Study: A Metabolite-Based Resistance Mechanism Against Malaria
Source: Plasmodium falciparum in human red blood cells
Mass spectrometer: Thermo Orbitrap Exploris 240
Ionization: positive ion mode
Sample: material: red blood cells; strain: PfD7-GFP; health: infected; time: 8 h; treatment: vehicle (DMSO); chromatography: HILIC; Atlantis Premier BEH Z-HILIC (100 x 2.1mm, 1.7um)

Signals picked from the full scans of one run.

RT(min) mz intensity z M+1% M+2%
14.88 894.1140 2.5e5 - - -
14.88 723.3347 2.2e5 - - -
14.88 888.3502 1.9e5 - - -
14.88 805.6353 1.8e5 - - -
14.88 844.7742 1.6e5 - - -
14.88 889.0563 1.6e5 - - -
14.88 796.5257 1.6e5 - - -
14.88 887.4078 1.6e5 - - -
14.88 723.1919 1.5e5 - - -
14.88 793.1008 1.4e5 - - -
14.88 813.0022 9.5e4 - - -
14.88 757.7518 7.9e4 - - -
14.90 757.0507 4.2e5 1 23 -
14.90 195.1224 3.1e5 - - -
14.90 850.4477 2.3e5 - - -
14.90 800.1554 1.6e5 - - -
14.90 837.1069 1.4e5 - - -
14.90 805.7409 1.3e5 - - -
14.90 895.5251 1.2e5 - - -
14.90 794.5254 1.2e5 - - -
14.90 344.2272 7.0e4 - - -
14.91 759.3514 2.7e5 - - -
14.91 893.8194 2.0e5 - - -
14.91 838.0523 1.8e5 2 77 -
14.91 843.2193 1.3e5 - - -
14.91 889.1750 1.2e5 - - -
14.91 759.0996 1.2e5 - - -
14.91 887.6446 1.1e5 - - -
14.93 889.9981 2.8e5 - - -
14.93 844.6067 2.5e5 - - -
14.93 849.3868 1.2e5 - - -
14.93 892.2912 1.2e5 - - -
14.93 98.9679 1.0e5 - - -
14.93 836.1087 6.8e4 - - -
14.95 759.5514 3.4e5 - - -
14.95 894.1721 2.0e5 - - -
14.95 888.4675 1.8e5 - - -
14.95 756.6003 1.5e5 - - -
14.95 805.5832 1.4e5 - - -
14.95 890.0567 1.3e5 - - -
14.95 813.1626 1.3e5 - - -
14.95 798.8425 1.3e5 1 62 -
14.95 765.4027 1.2e5 - - -
14.95 847.7765 1.2e5 - - -
14.95 897.8770 1.2e5 - - -
14.95 795.5257 1.0e5 - - -
14.95 803.4192 9.1e4 - - -
14.95 846.0519 8.8e4 - - -
14.95 854.4449 8.8e4 - - -
14.95 837.5542 8.1e4 - - -
14.95 424.1013 5.9e4 - - -
14.96 798.9982 1.9e5 - - -
14.96 841.9450 1.6e5 - - -
14.96 888.8202 1.1e5 - - -
14.96 754.9496 9.1e4 - - -
14.96 802.6313 6.8e4 - - -
14.98 840.4427 4.7e5 - - -
14.98 839.2224 1.7e5 - - -
14.98 891.4115 1.6e5 - - -
14.98 837.3300 1.5e5 - - -
14.98 794.2593 1.4e5 - - -
14.98 897.3479 1.3e5 - - -
14.99 838.1629 3.1e5 - - -
14.99 797.9477 2.4e5 - - -
14.99 798.3160 2.1e5 - - -
14.99 837.2194 1.7e5 - - -
14.99 802.5236 1.6e5 - - -
14.99 395.1224 1.5e5 - - -
14.99 893.5292 1.4e5 - - -
14.99 210.1095 1.2e5 - - -
14.99 847.2743 1.1e5 - - -
15.01 756.4995 2.3e5 - - -
15.01 844.9415 1.6e5 - - -
15.01 888.9376 1.6e5 - - -
15.01 688.4557 1.2e5 - - -
15.01 887.5841 1.1e5 - - -
15.01 795.0512 1.1e5 - - -
15.01 849.6105 8.0e4 - - -
15.02 799.9965 2.6e5 - - -
15.02 842.7763 2.2e5 - - -
15.02 779.4265 1.6e5 - - -
15.02 802.1547 1.4e5 - - -
15.02 888.8787 1.2e5 - - -
15.02 836.9974 1.2e5 - - -
15.02 889.1145 1.1e5 - - -
15.02 849.7696 1.1e5 - - -
15.04 799.1577 3.6e5 - - -
15.04 892.9960 2.0e5 - - -
15.04 794.9462 1.8e5 - - -
15.04 794.5789 1.7e5 - - -
15.04 756.9507 1.5e5 - - -
15.04 839.8292 1.4e5 - - -
15.04 844.8305 1.3e5 - - -
15.04 250.1773 6.1e4 - - -
15.05 64.0156 2.4e5 - - -
15.05 839.6638 2.2e5 - - -
15.05 794.2079 1.5e5 - - -
15.05 889.4684 1.2e5 - - -
15.05 892.7615 9.0e4 - - -
15.07 888.9968 1.9e5 - - -
15.07 794.9984 1.7e5 - - -
15.07 887.8197 1.1e5 - - -
15.07 756.2985 1.0e5 - - -
15.07 756.2003 7.0e4 - - -
15.08 840.9434 4.1e5 - - -
15.08 842.9980 1.7e5 - - -
15.08 838.4415 1.1e5 - - -
15.08 805.4231 1.1e5 - - -
15.10 319.0717 2.9e5 - - -
15.10 887.4657 1.9e5 - - -
15.10 889.0569 1.6e5 - - -
15.10 838.3305 1.3e5 - - -
15.10 858.2259 1.2e5 - - -
15.10 848.1620 1.2e5 - - -
15.10 842.9440 1.1e5 3 135 -
15.10 805.8453 9.8e4 - - -
15.11 844.2734 2.9e5 - - -
15.11 794.8399 2.1e5 - - -
15.11 688.5475 1.6e5 - - -
15.11 837.2733 1.5e5 - - -
15.11 858.1701 1.3e5 - - -
15.11 755.0505 1.1e5 - - -
15.11 885.6310 1.1e5 - - -
15.11 347.2282 1.0e5 - - -
15.13 759.4013 4.6e5 - - -
15.13 892.8795 1.9e5 - - -
15.13 896.8778 1.8e5 - - -
15.13 893.8174 1.7e5 - - -
15.13 837.1636 1.6e5 - - -
15.13 760.1976 1.6e5 - - -
15.13 758.4506 1.2e5 - - -
15.13 779.7911 1.1e5 - - -
15.13 887.6423 1.1e5 - - -
15.13 890.1738 1.0e5 - - -
15.13 758.3511 8.4e4 - - -
15.14 858.2811 2.8e5 - - -
15.14 798.1051 2.4e5 - - -
15.14 839.6090 2.1e5 - - -
15.14 759.6522 1.6e5 - - -
15.14 893.5296 1.5e5 - - -
15.14 887.5247 1.3e5 - - -
15.14 892.2920 1.1e5 - - -
15.14 143.9586 6.6e4 - - -
15.14 251.1848 6.4e4 - - -
15.16 842.4436 3.5e5 - - -
15.16 888.9389 1.8e5 - - -
15.16 802.1017 1.7e5 - - -
15.16 813.2149 1.6e5 - - -
15.16 758.1006 1.6e5 - - -
15.16 892.8195 1.3e5 - - -
15.16 805.7404 1.2e5 - - -
15.18 887.2897 2.2e5 - - -
15.18 801.4697 1.8e5 - - -
15.18 894.4694 1.5e5 - - -
15.18 765.4536 1.4e5 - - -
15.18 886.1135 1.1e5 - - -
15.18 795.6832 1.0e5 - - -
15.19 843.7216 4.3e5 - - -
15.19 891.5867 1.6e5 - - -
15.19 889.1761 1.3e5 - - -
15.19 756.3489 1.2e5 - - -
15.19 795.5249 1.1e5 - - -
15.19 847.5504 9.9e4 - - -
15.19 894.5249 9.2e4 - - -
15.21 891.7041 3.1e5 - - -
15.21 799.9433 2.4e5 - - -
15.21 837.3854 1.4e5 - - -
15.21 688.5925 1.4e5 - - -
15.21 758.5497 1.4e5 - - -
15.21 887.1143 1.4e5 - - -
15.21 98.9744 9.5e4 - - -
15.22 893.7009 2.0e5 - - -
15.22 894.4067 1.8e5 - - -
15.22 845.9956 8.4e4 - - -
15.22 850.6705 8.2e4 - - -
15.24 805.5816 2.5e5 - - -
15.24 798.2097 2.0e5 - - -
15.24 838.3869 1.7e5 - - -
15.24 890.2930 1.6e5 - - -
15.24 795.2610 1.6e5 - - -
15.24 889.5261 1.5e5 - - -
15.24 845.7183 1.5e5 - - -
15.24 837.4972 1.4e5 - - -
15.24 850.5033 1.4e5 - - -
15.24 688.5016 1.3e5 - - -
15.24 760.0985 1.2e5 - - -
15.24 858.3927 1.2e5 - - -
15.24 793.1554 1.1e5 - - -
15.24 886.2919 1.1e5 - - -
15.25 858.3370 2.3e5 - - -
15.25 802.4184 2.2e5 - - -
15.25 793.9448 2.1e5 - - -
15.25 800.2603 1.6e5 - - -
15.25 858.1142 1.4e5 - - -
15.25 765.3524 1.3e5 - - -
15.25 758.3010 1.2e5 - - -
15.25 798.5267 8.8e4 - - -
15.27 759.4514 3.8e5 - - -
15.27 893.4112 2.8e5 - - -
15.27 723.2398 2.7e5 - - -
15.27 888.2911 2.4e5 - - -
15.27 838.4412 2.1e5 1 79 -
15.27 756.5000 1.8e5 - - -
15.27 885.6862 1.5e5 - - -
15.27 759.7000 1.4e5 - - -
15.27 890.1740 9.3e4 - - -
15.28 794.4192 1.9e5 - - -
15.28 723.3834 1.7e5 - - -
15.28 888.9962 1.6e5 - - -
15.28 845.7721 1.3e5 - - -
15.28 802.6280 1.0e5 - - -
15.30 795.4726 2.1e5 - - -
15.31 405.0087 3.7e5 - - -
15.31 796.0520 2.9e5 - - -
15.31 813.1620 2.5e5 - - -
15.31 843.1109 2.5e5 - - -
15.31 795.9992 2.3e5 - - -
15.31 721.4779 2.1e5 - - -
15.31 293.1891 2.0e5 - - -
15.31 888.5266 1.9e5 - - -
15.31 756.5497 1.8e5 - - -
15.31 422.0354 1.8e5 - - -
15.31 885.4653 1.7e5 - - -
15.31 795.3678 1.7e5 - - -
15.31 838.3305 1.7e5 - - -
15.31 892.5870 1.6e5 - - -
15.31 589.0433 1.6e5 - - -
15.31 794.4713 1.5e5 - - -
15.31 813.0035 1.3e5 - - -
15.31 795.1044 1.0e5 - - -
15.33 688.5927 2.8e5 - - -
15.33 838.2194 2.0e5 1 63 -
15.33 798.5782 2.0e5 - - -
15.33 896.2891 1.9e5 - - -
15.33 798.8924 1.6e5 - - -
15.33 839.3869 1.3e5 - - -
15.33 892.7598 9.1e4 - - -
15.33 585.3710 9.0e4 - - -
15.34 797.9474 2.8e5 - - -
15.34 837.1065 2.6e5 - - -
15.34 847.2192 2.4e5 - - -
15.34 886.4684 1.9e5 1 80 -
15.34 858.1699 1.9e5 - - -
15.34 886.3489 1.8e5 - - -
15.34 795.2082 1.6e5 - - -
15.34 886.5263 1.5e5 - - -
15.34 887.2906 1.5e5 - - -
15.34 887.1157 1.2e5 - - -
15.36 799.7350 2.2e5 - - -
15.36 759.2010 2.2e5 - - -
15.36 813.1103 1.9e5 - - -
15.36 887.2311 1.8e5 - - -
15.36 723.2872 1.8e5 - - -
15.36 813.0564 1.4e5 - - -
15.36 805.7934 1.4e5 - - -
15.37 839.8874 1.9e5 - - -
15.37 795.5244 1.9e5 - - -
15.37 893.7015 1.7e5 - - -
15.37 888.7028 1.5e5 - - -
15.37 845.4391 1.4e5 - - -
15.37 837.7213 1.3e5 - - -
15.37 834.9397 1.2e5 - - -
15.39 839.8332 3.0e5 - - -
15.39 797.6831 2.6e5 - - -
15.39 798.3150 2.4e5 - - -
15.39 843.2194 1.9e5 - - -
15.39 840.0546 1.6e5 - - -
15.39 793.0500 1.4e5 - - -
15.40 846.9418 4.9e5 - - -
15.40 125.9860 3.8e5 - - -
15.40 796.6835 2.4e5 - - -
15.40 756.4488 2.4e5 - - -
15.40 799.8387 2.3e5 - - -
15.40 837.3304 1.8e5 - - -
15.40 794.3144 1.5e5 - - -
15.40 795.5794 1.4e5 - - -
15.40 798.6320 1.4e5 - - -
15.40 888.4675 1.3e5 - - -
15.40 805.4218 1.3e5 - - -
15.40 846.1658 1.2e5 - - -
15.40 849.9917 1.1e5 - - -
15.40 88.5855 9.1e4 - - -
15.42 885.6310 1.9e5 - - -
15.42 802.1008 1.7e5 - - -
15.42 759.1495 1.6e5 - - -
15.44 888.0564 3.2e5 - - -
15.44 756.3492 2.1e5 - - -
15.44 889.4698 1.9e5 - - -
15.44 839.4981 1.6e5 - - -
15.44 795.3135 1.5e5 - - -
15.45 762.1982 2.6e5 - - -
15.45 842.9994 2.1e5 - - -
15.45 839.3871 2.1e5 - - -
15.45 886.5258 1.4e5 - - -
15.47 844.1630 2.4e5 - - -
15.47 891.4099 2.0e5 - - -
15.47 793.8923 2.0e5 - - -
15.47 894.5835 1.9e5 - - -
15.47 796.5780 1.8e5 - - -
15.47 838.4410 1.6e5 - - -
15.47 857.7680 1.3e5 - - -
15.47 795.6305 1.2e5 - - -
15.48 802.4182 3.6e5 - - -
15.48 839.1088 2.2e5 - - -
15.48 756.3992 2.1e5 - - -
15.48 721.0486 1.9e5 - - -
15.48 798.5271 1.6e5 - - -
15.48 759.9469 1.3e5 - - -
15.48 793.3664 1.2e5 - - -
15.50 840.7764 3.8e5 - - -
15.50 779.4262 2.5e5 - - -
15.50 842.8323 2.0e5 - - -
15.50 850.1123 1.6e5 - - -
15.50 844.8292 1.5e5 - - -
15.50 688.5473 1.5e5 - - -
15.50 765.4024 1.4e5 - - -
15.50 762.3468 1.3e5 - - -
15.50 848.1072 1.2e5 - - -
15.51 838.1639 3.4e5 - - -
15.51 839.7208 2.1e5 - - -
15.51 886.5851 1.9e5 1 68 -
15.51 858.2808 1.5e5 - - -
15.53 837.0527 2.3e5 - - -
15.53 836.4409 2.2e5 - - -
15.53 847.2194 2.0e5 - - -
15.53 760.0480 1.8e5 - - -
15.53 892.4080 1.6e5 - - -
15.53 896.9966 1.4e5 - - -
15.53 836.8853 1.3e5 - - -
15.53 723.4312 1.0e5 - - -
15.53 114.0547 9.4e4 - - -
15.54 757.7018 3.5e5 - - -
15.54 892.2335 2.9e5 - - -
15.54 800.3657 2.7e5 - - -
15.54 896.9375 2.3e5 1 48 -
15.54 804.8937 1.2e5 - - -
15.56 841.9443 3.0e5 - - -
15.56 892.3515 2.3e5 - - -
15.56 858.5048 2.3e5 - - -
15.56 797.7361 2.1e5 - - -
15.56 886.4101 1.6e5 - - -
15.56 897.9935 1.3e5 - - -
15.56 849.2730 1.1e5 - - -
15.57 893.7598 2.8e5 - - -
15.57 845.8852 2.3e5 - - -
15.57 802.1548 2.1e5 - - -
15.57 838.5536 2.1e5 - - -
15.57 845.9962 1.5e5 - - -
15.57 98.9679 1.4e5 - - -
15.57 849.7172 1.2e5 - - -
15.59 794.0497 4.1e5 - - -
15.59 837.8859 2.5e5 2 54 -
15.59 839.4429 2.3e5 - - -
15.59 840.1105 2.1e5 - - -
15.59 794.5246 1.8e5 - - -
15.59 802.5759 1.7e5 - - -
15.59 813.4252 1.5e5 - - -
15.59 836.2742 1.4e5 - - -
15.59 838.4980 1.3e5 - - -
15.59 848.0517 9.7e4 - - -
15.60 890.1749 2.4e5 - - -
15.60 858.3369 2.3e5 - - -
15.60 843.2757 2.1e5 - - -
15.60 759.0996 1.9e5 - - -
15.60 795.4224 1.6e5 - - -
15.60 849.4406 1.3e5 - - -
15.62 794.9986 2.9e5 - - -
15.62 795.9986 2.7e5 - - -
15.62 756.3997 2.6e5 - - -
15.62 758.0496 2.2e5 - - -
15.62 642.3923 2.0e5 - - -
15.62 714.6417 2.0e5 - - -
15.62 837.3299 1.9e5 - - -
15.62 837.4415 1.7e5 - - -
15.62 760.1489 1.5e5 - - -
15.64 888.1155 4.9e5 - - -
15.64 837.3844 4.2e5 1 32 -
15.64 844.2735 3.6e5 - - -
15.64 779.7909 3.1e5 - - -
15.64 858.1699 3.1e5 - - -
15.64 757.6514 3.1e5 - - -
15.64 850.3364 2.9e5 - - -
15.64 756.9500 2.8e5 - - -
15.64 298.1867 2.2e5 - - -
15.64 888.4669 2.1e5 - - -
15.64 891.4110 2.1e5 - - -
15.64 758.3000 1.9e5 - - -
15.65 723.2875 3.6e5 - - -
15.65 185.9830 3.3e5 - - -
15.65 842.0537 3.2e5 - - -
15.65 805.4771 2.7e5 - - -
15.65 837.2198 2.1e5 - - -
15.65 795.3140 1.9e5 - - -
15.65 889.2316 1.6e5 - - -
15.65 836.5513 1.4e5 - - -
15.65 888.7626 1.3e5 - - -
15.67 802.4707 4.2e5 - - -
15.67 840.8320 2.7e5 - - -
15.67 838.6092 2.7e5 - - -
15.67 886.3499 2.1e5 - - -
